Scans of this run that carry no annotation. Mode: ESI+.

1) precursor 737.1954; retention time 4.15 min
- (269.053,38)
- (362.076,177)
- (380.085,999)
- (381.090,180)
- (382.096,27)
- (396.054,32)
- (398.087,31)
- (414.062,24)
- (415.034,23)

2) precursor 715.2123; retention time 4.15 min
- (251.044,67)
- (269.055,999)
- (270.057,168)
- (287.067,50)
- (340.094,67)
- (358.102,470)
- (359.106,67)

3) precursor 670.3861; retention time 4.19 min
- (133.086,376)
- (166.090,381)
- (188.102,360)
- (225.057,333)
- (285.137,328)
- (317.124,365)
- (573.066,311)
- (576.966,306)
- (604.773,403)
- (622.031,999)
- (623.016,306)
- (668.290,333)

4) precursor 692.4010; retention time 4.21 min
- (89.061,900)
- (144.077,647)
- (177.112,778)
- (210.118,614)
- (603.758,475)
- (689.904,999)

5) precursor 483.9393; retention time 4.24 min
- (133.087,78)
- (177.113,79)
- (185.096,114)
- (315.663,77)
- (380.861,70)
- (393.205,85)
- (414.061,115)
- (415.072,109)
- (432.073,72)
- (447.481,72)
- (481.922,703)
- (482.264,334)
- (483.932,999)

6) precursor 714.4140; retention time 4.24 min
- (133.085,117)
- (144.078,80)
- (210.116,91)
- (479.250,52)
- (483.234,66)
- (541.597,56)
- (711.896,82)
- (712.421,60)
- (714.404,999)

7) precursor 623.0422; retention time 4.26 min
- (289.945,70)
- (331.956,79)
- (333.950,57)
- (351.957,69)
- (393.970,167)
- (413.976,134)
- (415.974,115)
- (455.987,228)
- (475.992,152)
- (477.987,410)
- (478.987,69)
- (540.006,999)
- (541.009,110)
- (558.016,350)

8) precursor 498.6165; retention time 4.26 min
- (89.057,283)
- (133.086,149)
- (144.076,151)
- (392.862,136)
- (397.059,115)
- (397.212,109)
- (427.213,130)
- (464.504,126)
- (496.603,999)
- (496.941,773)

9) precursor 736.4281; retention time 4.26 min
- (124.041,485)
- (133.083,604)
- (611.659,455)
- (644.020,999)
- (733.931,447)

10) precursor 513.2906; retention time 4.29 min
- (89.060,183)
- (166.091,185)
- (210.118,188)
- (236.129,375)
- (283.170,142)
- (418.078,147)
- (449.269,125)
- (486.213,125)
- (491.169,123)
- (499.278,164)
- (511.273,999)
- (511.615,561)

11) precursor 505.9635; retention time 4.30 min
- (89.059,271)
- (97.059,158)
- (133.084,369)
- (137.065,192)
- (144.078,192)
- (166.090,533)
- (177.116,213)
- (188.107,165)
- (210.117,324)
- (375.200,132)
- (400.177,146)
- (419.217,132)
- (422.165,999)
- (423.173,146)
- (441.246,209)
- (449.418,134)
- (470.379,352)
- (471.378,146)
- (485.246,153)
- (488.385,721)
- (493.255,139)
- (503.257,162)
- (503.298,139)

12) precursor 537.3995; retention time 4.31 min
- (84.081,509)
- (125.094,81)
- (128.068,127)
- (129.101,138)
- (130.086,208)
- (131.086,94)
- (145.101,75)
- (147.112,870)
- (209.135,187)
- (213.162,138)
- (214.164,84)
- (227.137,163)
- (238.161,73)
- (243.165,91)
- (255.173,74)
- (264.196,71)
- (293.141,75)
- (319.243,175)
- (337.250,413)
- (338.252,182)
- (420.337,86)
- (483.361,999)
- (484.359,302)
- (501.368,434)
- (502.371,338)
- (503.381,122)
- (519.382,470)
- (520.384,301)

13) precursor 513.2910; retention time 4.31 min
- (89.060,321)
- (133.087,999)
- (144.075,431)
- (146.095,214)
- (166.089,497)
- (177.112,520)
- (178.119,256)
- (287.143,196)
- (353.433,214)
- (395.219,169)
- (437.235,247)
- (476.289,196)
- (495.311,169)
- (511.148,211)
- (511.275,342)
- (511.609,538)

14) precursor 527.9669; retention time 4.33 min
- (80.054,339)
- (102.070,217)
- (131.071,276)
- (133.086,671)
- (144.079,458)
- (146.092,286)
- (166.092,300)
- (177.111,541)
- (210.114,363)
- (221.136,224)
- (229.165,199)
- (287.137,237)
- (377.212,245)
- (433.104,227)
- (503.713,290)
- (525.275,210)
- (525.948,898)
- (526.281,999)

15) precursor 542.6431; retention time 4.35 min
- (124.080,404)
- (133.085,653)
- (144.076,491)
- (177.114,445)
- (222.152,167)
- (349.190,167)
- (420.970,202)
- (482.822,182)
- (540.626,621)
- (540.957,999)

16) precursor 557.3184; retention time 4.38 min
- (89.059,269)
- (99.986,102)
- (133.086,269)
- (144.077,148)
- (166.090,171)
- (177.113,145)
- (201.112,140)
- (227.102,105)
- (234.741,123)
- (288.922,142)
- (344.954,102)
- (347.170,100)
- (394.268,108)
- (401.078,111)
- (435.225,135)
- (463.841,119)
- (533.285,95)
- (554.274,103)
- (555.300,671)
- (555.638,999)

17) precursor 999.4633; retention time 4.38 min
- (95.086,77)
- (109.065,59)
- (123.079,59)
- (125.096,65)
- (151.075,222)
- (153.088,46)
- (163.112,54)
- (165.127,49)
- (175.110,53)
- (179.109,80)
- (191.106,84)
- (192.111,59)
- (209.116,58)
- (219.139,46)
- (297.186,95)
- (315.197,110)
- (333.213,80)
- (375.218,56)
- (399.167,543)
- (400.170,116)
- (791.383,999)
- (792.389,398)
- (793.389,193)
- (823.410,83)
- (824.415,90)
- (967.417,219)
- (968.423,73)
- (969.421,65)

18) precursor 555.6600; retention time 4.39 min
- (80.055,139)
- (89.058,401)
- (102.067,339)
- (124.083,281)
- (131.069,183)
- (133.085,999)
- (144.078,250)
- (146.093,161)
- (155.104,115)
- (166.093,276)
- (177.111,951)
- (188.102,278)
- (190.118,341)
- (199.125,137)
- (210.111,235)
- (220.810,111)
- (221.140,207)
- (232.132,165)
- (276.162,105)
- (327.202,127)
- (350.123,101)
- (436.837,103)
- (437.244,120)
- (470.272,122)
- (525.281,185)
- (552.314,101)
- (553.316,168)

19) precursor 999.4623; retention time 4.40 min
- (101.106,48)
- (107.086,56)
- (123.081,73)
- (137.097,49)
- (151.075,208)
- (152.079,52)
- (163.112,166)
- (165.127,51)
- (175.111,45)
- (179.107,204)
- (191.106,130)
- (209.118,150)
- (279.174,46)
- (297.185,98)
- (315.197,82)
- (333.208,84)
- (375.217,44)
- (399.167,580)
- (400.168,154)
- (791.387,999)
- (792.388,450)
- (793.390,133)
- (794.395,46)
- (823.408,116)
- (824.420,48)
- (967.417,177)
- (968.421,105)
- (969.432,49)

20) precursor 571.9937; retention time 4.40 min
- (89.061,622)
- (102.069,293)
- (131.069,187)
- (133.085,547)
- (144.077,999)
- (155.099,243)
- (166.088,653)
- (168.107,199)
- (177.111,490)
- (188.101,425)
- (232.128,166)
- (347.168,161)
- (357.050,142)
- (393.206,161)
- (464.282,137)
- (473.016,142)
- (528.299,137)
- (569.980,334)
- (570.310,733)

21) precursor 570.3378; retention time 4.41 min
- (87.044,195)
- (89.061,529)
- (102.066,229)
- (111.073,262)
- (124.082,281)
- (131.066,188)
- (133.086,999)
- (144.078,591)
- (155.101,152)
- (166.092,510)
- (177.111,587)
- (188.104,183)
- (199.126,100)
- (221.140,455)
- (349.180,183)
- (393.211,107)
- (405.201,110)
- (437.236,109)
- (481.262,102)
- (505.268,112)

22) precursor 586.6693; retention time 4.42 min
- (80.052,140)
- (89.059,726)
- (102.066,175)
- (117.089,162)
- (124.081,247)
- (131.068,122)
- (133.085,999)
- (144.077,453)
- (146.095,265)
- (155.099,287)
- (166.090,840)
- (168.111,177)
- (177.110,610)
- (188.103,455)
- (199.127,132)
- (210.116,345)
- (221.133,247)
- (235.810,114)
- (254.139,168)
- (265.185,124)
- (299.143,116)
- (389.427,136)
- (439.536,134)
- (446.832,122)
- (481.262,190)
- (525.288,136)
- (584.653,901)
- (584.990,840)

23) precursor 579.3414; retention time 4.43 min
- (73.029,60)
- (80.054,110)
- (89.059,480)
- (102.068,245)
- (117.092,167)
- (124.081,335)
- (133.086,999)
- (144.076,263)
- (146.092,136)
- (155.099,178)
- (166.089,341)
- (177.113,339)
- (178.115,71)
- (179.119,59)
- (188.106,83)
- (199.130,86)
- (210.117,210)
- (221.137,111)
- (222.152,59)
- (232.128,133)
- (254.137,79)
- (276.155,66)
- (302.178,64)
- (368.891,75)
- (385.879,55)
- (529.742,66)

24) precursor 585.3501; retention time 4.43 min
- (80.056,90)
- (89.060,521)
- (102.068,115)
- (117.091,75)
- (120.079,90)
- (124.081,252)
- (133.085,999)
- (134.089,108)
- (144.076,311)
- (146.092,297)
- (166.090,249)
- (177.112,278)
- (188.105,201)
- (199.127,81)
- (210.116,226)
- (221.138,141)
- (243.151,88)
- (253.139,76)
- (265.162,89)
- (309.186,73)
- (437.223,77)
- (494.155,76)

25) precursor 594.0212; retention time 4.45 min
- (80.053,146)
- (87.043,104)
- (89.059,335)
- (102.067,425)
- (115.072,60)
- (117.090,70)
- (124.081,188)
- (131.068,117)
- (133.085,999)
- (134.088,200)
- (144.080,59)
- (146.092,172)
- (155.100,188)
- (164.101,78)
- (166.091,115)
- (168.106,78)
- (177.113,280)
- (178.114,94)
- (188.103,178)
- (199.124,77)
- (210.117,220)
- (221.140,207)
- (232.128,131)
- (254.137,86)
- (276.154,57)
- (481.269,52)
- (591.327,65)
- (592.085,60)

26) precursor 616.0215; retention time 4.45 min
- (89.060,325)
- (133.087,566)
- (144.077,532)
- (152.063,176)
- (166.090,297)
- (177.112,386)
- (188.106,433)
- (192.104,244)
- (210.116,328)
- (232.131,223)
- (439.087,204)
- (567.404,179)
- (614.003,999)
- (614.341,875)

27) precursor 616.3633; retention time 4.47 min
- (80.054,103)
- (89.059,631)
- (102.066,123)
- (124.081,218)
- (133.085,999)
- (134.089,145)
- (144.076,954)
- (146.093,276)
- (155.102,195)
- (166.091,427)
- (177.113,514)
- (188.102,408)
- (210.114,201)
- (221.139,103)
- (232.126,83)
- (254.143,195)
- (265.166,275)
- (276.153,192)
- (298.164,102)
- (349.179,110)
- (397.240,79)
- (613.354,112)
- (614.005,165)
- (614.337,284)
- (614.671,98)

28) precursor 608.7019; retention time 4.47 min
- (80.053,160)
- (89.060,431)
- (102.067,207)
- (111.075,99)
- (117.091,70)
- (124.081,525)
- (131.070,104)
- (133.086,999)
- (144.078,294)
- (146.067,53)
- (146.093,242)
- (155.098,254)
- (159.109,53)
- (166.092,172)
- (168.109,74)
- (175.091,56)
- (177.112,530)
- (178.111,57)
- (188.101,163)
- (199.125,57)
- (210.113,70)
- (221.137,71)
- (235.126,58)
- (254.145,82)
- (351.082,67)
- (417.259,52)
- (435.221,64)
- (481.265,68)

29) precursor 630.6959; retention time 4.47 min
- (117.091,240)
- (133.083,999)
- (144.077,573)
- (166.088,285)
- (177.112,383)
- (221.139,228)
- (232.131,240)
- (254.140,307)
- (276.155,345)
- (309.057,240)
- (379.196,199)
- (504.239,202)
- (567.310,231)
- (612.730,180)
- (628.678,914)
- (629.015,304)

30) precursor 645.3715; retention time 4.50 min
- (133.085,999)
- (166.090,268)
- (177.109,343)
- (188.104,240)
- (221.128,240)
- (235.787,272)
- (283.174,230)
- (468.246,307)
- (626.294,212)
- (642.322,237)
- (643.347,957)
- (643.688,441)

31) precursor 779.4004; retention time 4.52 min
- (70.064,100)
- (95.047,113)
- (97.075,428)
- (98.083,555)
- (99.091,406)
- (101.106,438)
- (114.102,106)
- (123.077,71)
- (151.074,409)
- (157.082,61)
- (179.105,117)
- (191.103,77)
- (379.143,68)
- (380.125,193)
- (381.125,65)
- (397.148,981)
- (398.155,534)
- (399.157,109)
- (400.164,61)
- (415.159,999)
- (416.161,307)
- (481.205,71)
- (519.215,70)
- (625.280,160)
- (626.285,65)
- (729.337,59)
- (747.355,331)
- (748.359,184)

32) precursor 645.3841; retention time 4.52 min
- (89.059,308)
- (124.081,210)
- (133.085,999)
- (144.078,270)
- (146.093,115)
- (155.097,117)
- (166.090,112)
- (177.108,324)
- (179.093,110)
- (188.104,172)
- (199.124,105)
- (210.116,269)
- (226.947,104)
- (232.126,121)
- (243.116,92)
- (254.144,120)
- (395.206,108)
- (437.236,115)
- (481.261,240)
- (522.219,102)
- (525.300,104)
- (530.690,92)
- (622.030,99)
- (638.321,97)
- (642.295,121)

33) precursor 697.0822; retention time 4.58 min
- (89.061,369)
- (102.067,76)
- (124.080,202)
- (133.086,999)
- (134.088,62)
- (143.070,53)
- (144.075,153)
- (146.092,156)
- (155.098,126)
- (166.092,180)
- (175.093,79)
- (177.111,275)
- (210.118,103)
- (221.139,137)
- (254.145,116)
- (265.167,68)
- (441.270,52)

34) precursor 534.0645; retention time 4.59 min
- (73.028,135)
- (73.064,119)
- (80.053,94)
- (87.046,68)
- (89.059,611)
- (102.066,326)
- (124.080,514)
- (131.070,83)
- (133.086,999)
- (134.089,166)
- (144.077,635)
- (146.093,180)
- (155.099,76)
- (166.088,171)
- (168.105,185)
- (174.074,76)
- (175.094,77)
- (177.111,719)
- (188.104,152)
- (210.118,172)
- (221.135,165)
- (232.133,95)
- (265.162,110)
- (271.138,71)
- (309.152,79)
- (481.249,95)
- (483.319,110)
- (532.536,257)

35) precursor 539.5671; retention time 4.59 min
- (80.054,83)
- (89.059,415)
- (102.067,475)
- (117.091,73)
- (124.082,198)
- (131.070,180)
- (133.085,999)
- (144.076,370)
- (146.094,247)
- (166.090,469)
- (168.105,126)
- (174.073,69)
- (177.111,616)
- (188.103,349)
- (196.084,81)
- (210.118,134)
- (221.140,267)
- (232.127,164)
- (254.145,175)
- (265.161,126)
- (309.188,121)
- (337.253,95)
- (393.213,98)
- (419.226,83)
- (481.266,73)
- (483.317,139)
- (525.280,78)
- (537.339,80)

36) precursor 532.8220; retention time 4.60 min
- (73.028,90)
- (80.053,175)
- (87.044,70)
- (89.059,515)
- (102.066,438)
- (111.072,68)
- (115.074,62)
- (124.080,283)
- (131.070,80)
- (133.085,999)
- (134.090,86)
- (144.078,165)
- (146.093,161)
- (155.099,151)
- (161.064,70)
- (168.107,80)
- (175.098,67)
- (177.111,537)
- (185.096,60)
- (188.102,132)
- (190.116,59)
- (199.128,71)
- (210.116,118)
- (219.129,59)
- (221.139,137)
- (353.219,66)
- (481.252,90)
- (509.246,77)

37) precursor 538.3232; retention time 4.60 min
- (73.029,50)
- (89.060,509)
- (102.067,91)
- (111.074,68)
- (124.080,252)
- (133.085,999)
- (134.089,73)
- (144.076,253)
- (146.094,84)
- (147.077,99)
- (151.107,49)
- (163.115,54)
- (166.091,107)
- (175.094,70)
- (177.112,340)
- (188.102,169)
- (195.079,49)
- (221.139,138)
- (337.256,92)
- (353.216,55)
- (391.195,56)
- (393.210,103)
- (481.261,58)
- (497.114,56)
- (501.337,74)
- (525.287,75)
- (536.218,78)
- (536.343,47)

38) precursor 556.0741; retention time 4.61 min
- (73.029,154)
- (80.055,148)
- (87.044,100)
- (89.060,778)
- (102.067,107)
- (117.092,160)
- (124.080,360)
- (133.086,999)
- (134.089,77)
- (137.062,113)
- (144.077,559)
- (146.093,183)
- (155.098,165)
- (166.089,781)
- (168.107,91)
- (175.085,83)
- (177.112,444)
- (188.104,417)
- (190.120,96)
- (210.115,194)
- (221.141,335)
- (232.129,179)
- (254.141,132)
- (383.195,86)
- (393.209,119)
- (437.234,125)
- (554.306,150)
- (554.550,103)

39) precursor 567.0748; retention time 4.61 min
- (87.044,169)
- (89.059,566)
- (124.078,269)
- (133.086,633)
- (135.117,202)
- (144.075,717)
- (166.088,256)
- (177.113,613)
- (188.104,490)
- (221.136,195)
- (235.792,145)
- (254.141,184)
- (287.158,130)
- (298.172,217)
- (328.168,130)
- (375.197,332)
- (412.998,139)
- (437.241,150)
- (450.752,130)
- (462.015,150)
- (479.242,152)
- (503.008,137)
- (506.289,163)
- (533.279,141)
- (543.111,141)
- (556.050,147)
- (565.310,830)
- (565.560,999)

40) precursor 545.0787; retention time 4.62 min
- (73.028,148)
- (80.054,347)
- (87.045,114)
- (89.060,590)
- (102.067,359)
- (111.073,201)
- (117.089,87)
- (124.080,516)
- (131.076,50)
- (133.062,51)
- (133.085,999)
- (134.090,87)
- (144.077,145)
- (146.093,144)
- (155.097,112)
- (159.109,50)
- (166.092,138)
- (175.096,69)
- (177.113,438)
- (210.116,122)
- (219.130,65)
- (221.136,177)
- (254.145,54)
- (265.165,65)
- (439.008,55)
- (472.757,51)
- (482.262,63)
- (543.289,65)

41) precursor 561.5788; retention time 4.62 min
- (80.055,150)
- (89.059,394)
- (102.066,246)
- (124.079,250)
- (131.071,66)
- (133.085,999)
- (134.088,78)
- (144.076,579)
- (146.097,104)
- (155.098,118)
- (166.090,428)
- (168.106,61)
- (177.111,403)
- (188.105,369)
- (192.100,66)
- (206.779,75)
- (210.115,282)
- (219.112,97)
- (221.138,207)
- (232.128,148)
- (235.793,84)
- (254.143,281)
- (265.162,70)
- (276.155,80)
- (283.175,60)
- (298.676,61)
- (393.209,144)
- (437.235,77)

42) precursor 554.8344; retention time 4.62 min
- (73.029,150)
- (80.055,109)
- (87.044,46)
- (89.060,704)
- (102.067,543)
- (117.089,50)
- (124.080,283)
- (133.086,999)
- (137.062,80)
- (144.076,258)
- (146.092,151)
- (155.098,110)
- (164.103,65)
- (166.088,244)
- (168.106,74)
- (175.093,94)
- (177.112,404)
- (188.103,284)
- (193.112,57)
- (199.130,102)
- (221.144,137)
- (222.141,52)
- (232.129,147)
- (254.140,87)
- (265.163,78)
- (412.237,58)
- (479.242,52)
- (482.261,46)

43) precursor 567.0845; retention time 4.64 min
- (80.055,227)
- (87.043,192)
- (89.059,747)
- (102.067,401)
- (117.092,77)
- (124.081,357)
- (133.086,999)
- (134.090,128)
- (144.076,314)
- (146.094,261)
- (155.100,68)
- (166.089,368)
- (175.093,84)
- (177.112,516)
- (178.113,58)
- (188.102,164)
- (190.124,55)
- (210.118,101)
- (211.118,72)
- (219.121,62)
- (221.138,190)
- (232.130,123)
- (239.148,62)
- (249.117,56)
- (254.142,93)
- (265.165,54)
- (349.183,61)
- (565.308,78)

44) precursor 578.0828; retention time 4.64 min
- (80.055,219)
- (89.060,670)
- (124.080,598)
- (133.084,928)
- (134.090,134)
- (144.077,869)
- (146.094,184)
- (166.088,917)
- (168.107,142)
- (175.093,317)
- (177.112,999)
- (188.103,665)
- (190.119,226)
- (193.110,126)
- (196.086,134)
- (210.117,573)
- (221.136,228)
- (232.129,383)
- (235.786,126)
- (254.143,250)
- (276.155,156)
- (287.141,125)
- (349.182,153)
- (437.228,144)
- (481.259,231)
- (569.307,128)
- (576.312,383)
- (576.573,188)

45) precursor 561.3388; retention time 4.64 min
- (73.027,142)
- (80.054,113)
- (89.059,895)
- (95.049,94)
- (102.067,192)
- (124.080,388)
- (131.071,92)
- (133.086,999)
- (144.076,304)
- (146.095,185)
- (155.096,111)
- (166.088,313)
- (168.107,120)
- (177.113,595)
- (188.103,219)
- (199.122,79)
- (210.119,83)
- (219.112,76)
- (221.138,160)
- (232.128,162)
- (254.142,143)
- (283.170,75)
- (288.923,120)
- (300.173,68)
- (481.256,65)
- (504.969,71)
- (537.280,82)
- (559.321,80)

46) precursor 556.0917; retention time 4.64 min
- (73.029,160)
- (80.054,187)
- (87.044,88)
- (89.058,543)
- (102.067,359)
- (111.075,48)
- (124.081,415)
- (133.086,999)
- (134.089,77)
- (144.077,117)
- (146.093,216)
- (149.085,42)
- (155.098,279)
- (166.089,118)
- (168.107,83)
- (175.097,44)
- (177.112,504)
- (191.091,50)
- (199.125,139)
- (221.139,164)
- (254.144,87)
- (327.209,45)
- (375.197,44)
- (462.526,46)
- (515.200,43)
- (553.271,51)
- (553.329,51)

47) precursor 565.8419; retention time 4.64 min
- (73.027,112)
- (80.054,127)
- (87.043,179)
- (89.060,599)
- (90.061,58)
- (99.986,44)
- (102.068,317)
- (107.070,35)
- (111.072,79)
- (124.080,233)
- (131.071,58)
- (133.085,999)
- (134.089,84)
- (144.077,275)
- (146.093,274)
- (155.098,292)
- (161.111,36)
- (166.091,67)
- (168.107,115)
- (177.111,312)
- (178.115,81)
- (210.116,68)
- (221.116,32)
- (221.142,67)
- (254.145,35)
- (283.181,43)
- (437.242,37)
- (525.288,58)

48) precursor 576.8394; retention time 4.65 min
- (80.055,149)
- (89.059,716)
- (102.068,293)
- (124.080,495)
- (131.071,107)
- (133.085,999)
- (144.077,603)
- (146.093,293)
- (155.098,282)
- (166.090,359)
- (168.106,209)
- (175.086,129)
- (177.112,946)
- (178.116,149)
- (188.103,465)
- (193.113,96)
- (210.116,217)
- (221.140,282)
- (232.130,261)
- (254.148,207)
- (276.153,107)
- (309.191,96)
- (349.180,100)
- (463.243,83)
- (472.252,81)
- (481.255,83)
- (525.283,106)
- (538.305,86)

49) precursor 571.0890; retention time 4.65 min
- (80.054,258)
- (87.043,81)
- (89.059,611)
- (102.069,296)
- (111.072,70)
- (124.080,367)
- (133.086,999)
- (134.085,100)
- (144.077,254)
- (146.094,165)
- (155.098,117)
- (166.091,370)
- (168.108,63)
- (177.112,654)
- (188.101,327)
- (199.129,91)
- (210.116,264)
- (221.138,247)
- (232.129,113)
- (265.164,127)
- (305.153,79)
- (375.200,62)
- (393.212,119)
- (481.260,79)
- (525.285,91)
- (533.226,71)
- (533.271,61)
- (545.207,63)

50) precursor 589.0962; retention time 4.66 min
- (73.029,61)
- (80.054,63)
- (87.044,111)
- (89.059,468)
- (102.067,205)
- (124.079,261)
- (131.070,126)
- (133.085,999)
- (144.076,344)
- (146.094,161)
- (155.099,66)
- (166.089,437)
- (168.108,53)
- (175.095,77)
- (177.112,557)
- (188.102,304)
- (190.119,66)
- (210.112,128)
- (221.137,268)
- (232.129,146)
- (254.144,110)
- (265.162,53)
- (349.176,54)
- (375.189,56)
- (464.217,91)
- (569.319,80)
- (587.324,130)
- (587.567,142)

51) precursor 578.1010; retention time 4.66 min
- (73.029,82)
- (80.054,221)
- (87.044,97)
- (89.059,570)
- (102.067,418)
- (113.060,36)
- (117.090,36)
- (124.080,393)
- (131.070,108)
- (133.086,999)
- (144.076,138)
- (146.093,292)
- (155.097,214)
- (166.090,92)
- (168.106,55)
- (177.112,630)
- (188.102,203)
- (199.096,50)
- (199.128,46)
- (206.775,36)
- (210.118,122)
- (212.129,47)
- (221.137,182)
- (232.130,37)
- (254.149,46)
- (276.157,40)
- (331.173,40)
- (437.238,38)

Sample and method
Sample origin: Homo sapiens
MS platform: maXis
Preparation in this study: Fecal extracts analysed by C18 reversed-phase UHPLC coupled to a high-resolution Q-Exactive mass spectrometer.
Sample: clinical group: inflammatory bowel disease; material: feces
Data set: IBD Severity Part 2 Human Samples
